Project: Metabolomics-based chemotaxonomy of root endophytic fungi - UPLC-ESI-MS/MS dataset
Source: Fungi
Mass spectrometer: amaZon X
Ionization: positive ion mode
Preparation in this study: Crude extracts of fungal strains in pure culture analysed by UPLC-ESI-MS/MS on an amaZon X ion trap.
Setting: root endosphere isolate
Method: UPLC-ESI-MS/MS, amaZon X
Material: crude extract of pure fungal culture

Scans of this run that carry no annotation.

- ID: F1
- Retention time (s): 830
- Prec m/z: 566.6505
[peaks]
246.968 <33>
267.183 <42>
337.229 <33>
341.290 <793>
342.328 <209>
343.260 <34>
359.377 <82>
385.767 <51>
386.246 <97>
386.770 <73>
387.226 <999>
387.745 <585>
388.214 <473>
388.732 <118>
389.253 <125>
409.838 <30>
415.129 <41>
435.131 <65>
489.275 <41>
507.241 <90>
509.238 <35>
548.500 <38>

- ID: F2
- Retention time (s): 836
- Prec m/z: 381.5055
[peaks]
154.991 <514>
175.147 <249>
214.132 <311>
232.003 <269>
251.188 <484>
271.264 <327>
281.053 <242>
321.262 <470>
322.125 <397>
324.991 <360>
335.056 <343>
339.101 <999>
340.253 <856>
341.116 <218>
352.305 <375>
353.074 <418>
357.992 <279>
359.441 <391>
362.322 <699>
363.206 <722>
363.684 <227>
368.959 <219>

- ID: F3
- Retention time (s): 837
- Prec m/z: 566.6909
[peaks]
296.263 <329>
298.273 <447>
311.147 <240>
312.309 <269>
327.124 <173>
341.192 <178>
387.153 <257>
387.706 <356>
388.279 <230>
437.298 <445>
467.399 <234>
469.067 <205>
493.283 <422>
507.306 <310>
519.283 <274>
521.377 <217>
547.154 <171>
548.529 <999>
549.382 <776>
550.418 <277>
551.348 <660>
564.480 <262>

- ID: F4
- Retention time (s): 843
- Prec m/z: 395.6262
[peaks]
213.117 <56>
227.186 <57>
241.099 <102>
251.128 <290>
252.132 <106>
253.169 <57>
269.183 <431>
270.261 <69>
271.198 <141>
283.204 <117>
293.210 <335>
294.177 <92>
297.168 <126>
307.188 <176>
308.236 <64>
311.171 <999>
312.174 <197>
325.223 <165>
335.307 <81>
337.233 <70>
377.273 <826>
378.260 <219>

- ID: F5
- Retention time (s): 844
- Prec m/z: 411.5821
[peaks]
139.068 <140>
173.098 <205>
191.110 <138>
205.106 <146>
227.132 <215>
231.188 <146>
245.073 <123>
251.138 <278>
267.149 <237>
269.168 <605>
271.199 <205>
284.162 <140>
285.132 <901>
286.112 <227>
287.182 <999>
323.206 <236>
327.197 <230>
341.178 <545>
342.186 <165>
353.209 <201>
393.274 <644>
394.259 <221>

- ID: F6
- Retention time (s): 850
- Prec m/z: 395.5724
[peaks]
134.115 <87>
159.060 <117>
173.029 <81>
185.098 <75>
213.192 <86>
241.096 <152>
251.136 <123>
255.075 <92>
269.185 <288>
271.217 <110>
279.198 <85>
283.352 <134>
293.165 <324>
294.171 <72>
307.201 <186>
311.206 <750>
312.222 <240>
325.237 <154>
353.349 <82>
376.329 <74>
377.267 <999>
378.317 <220>

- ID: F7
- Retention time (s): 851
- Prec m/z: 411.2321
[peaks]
133.021 <62>
147.068 <56>
189.082 <194>
217.133 <114>
227.099 <56>
229.105 <58>
243.091 <70>
257.143 <97>
267.106 <69>
269.128 <140>
283.136 <260>
284.143 <121>
285.141 <999>
286.197 <239>
287.075 <79>
297.218 <107>
311.165 <52>
321.191 <57>
325.213 <72>
339.174 <285>
340.161 <102>
391.231 <183>

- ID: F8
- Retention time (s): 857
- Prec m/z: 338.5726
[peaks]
115.039 <32>
134.107 <999>
135.105 <55>
169.996 <51>
177.132 <36>
206.959 <31>
210.147 <28>
226.120 <87>
232.991 <43>
252.102 <38>
253.136 <46>
256.125 <40>
266.148 <228>
267.135 <718>
268.140 <104>
279.210 <39>
281.240 <33>
282.185 <172>
296.147 <38>
303.237 <33>
304.151 <29>
321.262 <118>

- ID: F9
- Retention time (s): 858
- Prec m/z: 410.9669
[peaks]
163.088 <126>
187.078 <121>
189.112 <186>
190.011 <133>
197.017 <122>
241.071 <148>
281.219 <171>
283.136 <324>
285.161 <624>
296.187 <125>
297.179 <223>
298.235 <172>
339.196 <999>
340.182 <125>
341.110 <161>
342.205 <136>
352.234 <123>
374.118 <121>
383.374 <170>
391.289 <747>
392.444 <232>
393.279 <996>

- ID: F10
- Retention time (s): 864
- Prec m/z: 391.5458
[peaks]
113.112 <56>
148.974 <999>
149.958 <66>
166.975 <241>
168.016 <47>
260.207 <45>
260.830 <48>
278.348 <24>
279.068 <273>
279.922 <41>

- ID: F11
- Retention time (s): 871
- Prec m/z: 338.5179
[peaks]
125.140 <51>
135.110 <118>
137.107 <68>
149.142 <113>
151.154 <56>
163.156 <85>
177.090 <59>
191.192 <94>
198.224 <56>
205.175 <58>
226.245 <74>
233.166 <52>
237.127 <60>
240.266 <69>
247.253 <62>
254.233 <52>
268.251 <53>
282.240 <58>
303.262 <994>
304.324 <213>
321.287 <999>
322.301 <247>

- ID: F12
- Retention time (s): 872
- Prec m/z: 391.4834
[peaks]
113.040 <59>
148.972 <999>
150.037 <92>
166.998 <250>
195.108 <24>
213.145 <22>
215.128 <26>
223.035 <25>
249.115 <58>
251.146 <38>
260.006 <40>
260.873 <28>
264.168 <24>
267.128 <91>
268.166 <513>
269.145 <139>
279.079 <424>
280.143 <28>
281.170 <31>
321.195 <24>
333.193 <34>
373.149 <24>

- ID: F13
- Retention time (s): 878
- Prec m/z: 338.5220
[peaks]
111.094 <59>
121.073 <70>
125.078 <73>
135.103 <139>
149.100 <129>
151.144 <51>
153.091 <52>
163.127 <136>
170.169 <56>
177.123 <66>
191.152 <70>
205.181 <95>
212.230 <68>
219.262 <65>
240.259 <86>
254.201 <52>
268.238 <87>
282.260 <60>
303.278 <999>
304.303 <244>
321.282 <959>
322.283 <234>

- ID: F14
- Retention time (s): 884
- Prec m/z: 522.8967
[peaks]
271.291 <150>
298.336 <999>
299.213 <38>
505.364 <28>
506.653 <20>

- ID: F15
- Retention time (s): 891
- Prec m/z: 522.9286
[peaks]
256.129 <83>
265.261 <74>
266.167 <124>
270.295 <999>
283.156 <58>
296.341 <135>
299.344 <309>
299.983 <76>
307.014 <73>
347.192 <62>
406.362 <53>
412.216 <49>
417.252 <50>
421.207 <54>
450.359 <55>
463.383 <51>
464.193 <125>
478.456 <54>
504.341 <72>
505.027 <78>
505.360 <202>
506.341 <65>

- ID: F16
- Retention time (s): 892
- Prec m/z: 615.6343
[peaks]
321.260 <321>
335.248 <285>
357.064 <302>
371.191 <347>
405.195 <257>
415.128 <999>
417.213 <177>
444.022 <189>
461.209 <260>
499.284 <296>
515.310 <170>
517.435 <270>
518.616 <201>
545.778 <220>
557.445 <250>
558.445 <399>
559.288 <167>
596.392 <476>
597.311 <368>
598.025 <163>
598.314 <190>
599.321 <325>

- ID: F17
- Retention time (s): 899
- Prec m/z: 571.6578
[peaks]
273.057 <309>
318.269 <321>
331.169 <341>
341.147 <260>
343.991 <252>
371.208 <420>
372.213 <376>
415.119 <255>
435.220 <273>
459.192 <384>
499.220 <268>
505.331 <260>
509.147 <271>
513.334 <510>
536.217 <328>
537.404 <999>
551.317 <264>
552.353 <381>
553.406 <305>
553.642 <289>
554.554 <266>
555.472 <743>

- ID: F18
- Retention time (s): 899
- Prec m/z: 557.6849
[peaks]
211.178 <194>
229.147 <227>
257.249 <276>
283.064 <282>
331.054 <252>
365.866 <149>
371.184 <227>
375.264 <233>
376.898 <197>
403.147 <271>
420.837 <275>
423.772 <172>
424.242 <182>
431.223 <999>
432.136 <194>
467.428 <291>
512.263 <162>
513.315 <516>
538.397 <177>
539.229 <305>
541.440 <151>
555.517 <154>

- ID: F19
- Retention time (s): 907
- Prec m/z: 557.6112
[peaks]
185.041 <176>
289.155 <181>
293.300 <208>
297.115 <199>
300.173 <296>
327.181 <168>
347.193 <275>
371.250 <999>
372.202 <266>
374.406 <196>
427.418 <177>
431.246 <222>
483.191 <293>
489.106 <190>
499.318 <208>
513.228 <245>
523.100 <171>
538.574 <303>
539.361 <751>
540.301 <428>
540.456 <260>
541.415 <316>

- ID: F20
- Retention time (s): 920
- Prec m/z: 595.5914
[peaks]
213.080 <27>
255.120 <267>
271.141 <176>
272.175 <24>
313.163 <999>
314.166 <146>

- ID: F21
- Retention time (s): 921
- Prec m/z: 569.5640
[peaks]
213.201 <39>
255.106 <295>
256.080 <51>
271.158 <169>
272.090 <20>
312.191 <80>
313.154 <999>
314.121 <136>
315.092 <26>
327.091 <31>
371.159 <118>
384.192 <20>
439.427 <23>
523.414 <32>
526.429 <20>
535.621 <21>
550.459 <24>
552.481 <26>

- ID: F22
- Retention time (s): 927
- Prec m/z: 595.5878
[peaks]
213.050 <22>
233.058 <26>
255.111 <313>
256.114 <58>
271.136 <295>
313.150 <999>
314.141 <198>
315.193 <45>
317.126 <43>
415.272 <20>
469.209 <30>
506.421 <32>
509.207 <31>
523.402 <22>
551.369 <25>
558.167 <25>
576.204 <24>
577.405 <53>
593.538 <33>

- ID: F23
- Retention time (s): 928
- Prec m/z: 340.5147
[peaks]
102.082 <999>
109.125 <221>
111.139 <310>
116.113 <875>
121.134 <380>
130.069 <264>
135.060 <404>
158.137 <718>
172.064 <273>
177.099 <195>
186.141 <258>
200.159 <374>
214.271 <393>
228.245 <435>
229.103 <335>
242.260 <489>
243.209 <281>
256.213 <543>
270.219 <461>
284.263 <730>
303.300 <331>
321.310 <286>

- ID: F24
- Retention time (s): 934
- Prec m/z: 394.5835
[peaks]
115.041 <22>
134.086 <999>
135.116 <112>
238.147 <20>
251.115 <39>
252.159 <39>
267.177 <40>
268.143 <198>
269.170 <120>
270.162 <40>
282.191 <120>
322.207 <317>
323.258 <385>
324.245 <41>
336.140 <33>
348.991 <25>

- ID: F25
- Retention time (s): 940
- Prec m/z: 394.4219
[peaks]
134.084 <157>
135.120 <29>
171.100 <48>
199.079 <90>
211.128 <84>
225.139 <43>
227.150 <45>
251.132 <89>
252.220 <32>
253.055 <36>
267.151 <216>
268.150 <999>
269.173 <472>
270.134 <79>
283.176 <51>
291.135 <59>
309.198 <108>
322.219 <55>
323.232 <113>
335.275 <160>
336.245 <61>
375.270 <51>

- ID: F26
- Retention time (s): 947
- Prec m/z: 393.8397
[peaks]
134.114 <420>
199.113 <79>
200.048 <41>
211.140 <127>
227.114 <51>
235.086 <39>
251.139 <101>
253.100 <61>
265.116 <40>
267.118 <210>
268.135 <999>
269.148 <441>
270.139 <45>
282.168 <69>
291.186 <66>
308.207 <40>
309.156 <81>
322.258 <247>
323.226 <202>
335.275 <148>
336.215 <55>
375.228 <132>

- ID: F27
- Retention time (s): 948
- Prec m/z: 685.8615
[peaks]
371.178 <403>
391.178 <414>
405.116 <270>
429.364 <999>
515.366 <976>
518.681 <408>
558.179 <124>
616.302 <94>
629.240 <320>
639.708 <226>
640.298 <61>
641.491 <407>
683.585 <409>

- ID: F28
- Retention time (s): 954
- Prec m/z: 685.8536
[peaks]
329.067 <78>
351.147 <91>
371.235 <336>
372.382 <72>
387.218 <251>
388.212 <69>
429.261 <999>
430.313 <209>
463.428 <60>
513.291 <78>
515.317 <90>
526.804 <94>
615.455 <70>
640.368 <157>
641.147 <67>
651.417 <57>
665.518 <136>
665.931 <104>
668.026 <65>
681.178 <100>
681.528 <76>
683.426 <84>

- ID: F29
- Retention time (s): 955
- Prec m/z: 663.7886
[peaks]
336.147 <60>
449.251 <29>
495.260 <220>
496.315 <142>
497.359 <23>
549.287 <84>
550.319 <37>
551.306 <804>
552.262 <313>
553.270 <41>
607.319 <999>
608.322 <249>

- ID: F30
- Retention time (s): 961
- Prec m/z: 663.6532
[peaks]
218.000 <30>
297.123 <48>
336.138 <310>
337.173 <83>
354.208 <45>
449.298 <113>
450.204 <40>
481.164 <59>
495.196 <234>
495.316 <30>
496.239 <189>
549.320 <459>
550.297 <144>
551.296 <839>
552.270 <428>
607.316 <999>
607.948 <45>
608.268 <185>
608.418 <69>
617.329 <37>
618.378 <36>
661.496 <43>
